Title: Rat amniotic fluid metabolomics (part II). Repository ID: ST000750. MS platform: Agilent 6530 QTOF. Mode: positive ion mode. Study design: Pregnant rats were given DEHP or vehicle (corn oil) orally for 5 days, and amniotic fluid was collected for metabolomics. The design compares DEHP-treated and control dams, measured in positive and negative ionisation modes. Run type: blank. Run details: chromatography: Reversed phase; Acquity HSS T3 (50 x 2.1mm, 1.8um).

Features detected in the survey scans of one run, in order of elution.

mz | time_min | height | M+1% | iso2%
747.210 | 8.51 | 3.5e3 | 55 | -
299.164 | 8.52 | 8.3e3 | 29 | -
731.238 | 8.52 | 7.5e3 | 42 | 15
347.150 | 8.52 | 4.5e3 | 28 | -
385.106 | 8.52 | 4.2e3 | - | -
467.153 | 8.52 | 4.0e3 | - | -
335.123 | 8.52 | 4.0e3 | 55 | -
431.102 | 8.53 | 2.0e4 | - | -
169.575 | 8.53 | 4.8e3 | - | -
191.571 | 8.53 | 4.6e3 | - | -
429.089 | 8.53 | 3.8e3 | 24 | -
212.084 | 8.54 | 1.4e4 | - | -
203.580 | 8.54 | 5.2e3 | - | -
480.212 | 8.54 | 4.9e3 | 36 | -
204.561 | 8.54 | 3.8e3 | - | -
355.684 | 8.55 | 4.5e3 | 43 | -
304.212 | 8.55 | 7.0e3 | 24 | -
465.195 | 8.56 | 5.2e3 | 34 | -
492.279 | 8.57 | 6.0e3 | 52 | -
318.053 | 8.59 | 2.2e4 | 17 | 6
347.089 | 8.59 | 4.9e3 | - | -
632.333 | 8.60 | 6.4e3 | 69 | -
323.111 | 8.60 | 4.7e3 | - | -
296.072 | 8.60 | 4.4e3 | 29 | -
643.325 | 8.60 | 3.8e3 | 66 | -
451.216 | 8.65 | 1.4e4 | 23 | -
432.282 | 8.75 | 2.0e4 | 23 | 4
227.105 | 8.75 | 1.2e4 | 20 | -
527.780 | 8.79 | 1.0e4 | - | -
527.530 | 8.79 | 7.9e3 | 73 | -
703.037 | 8.79 | 3.6e3 | 122 | -
194.118 | 8.82 | 4.0e3 | - | -
531.757 | 8.83 | 1.3e4 | 52 | -
532.756 | 8.83 | 3.4e3 | 50 | -
235.087 | 8.92 | 1.6e4 | 29 | -
285.149 | 8.92 | 1.1e4 | 22 | -
371.147 | 8.92 | 9.0e3 | 23 | -
205.568 | 8.92 | 7.8e3 | 24 | -
433.118 | 8.92 | 6.2e3 | 24 | 8
183.573 | 8.92 | 5.8e3 | 27 | -
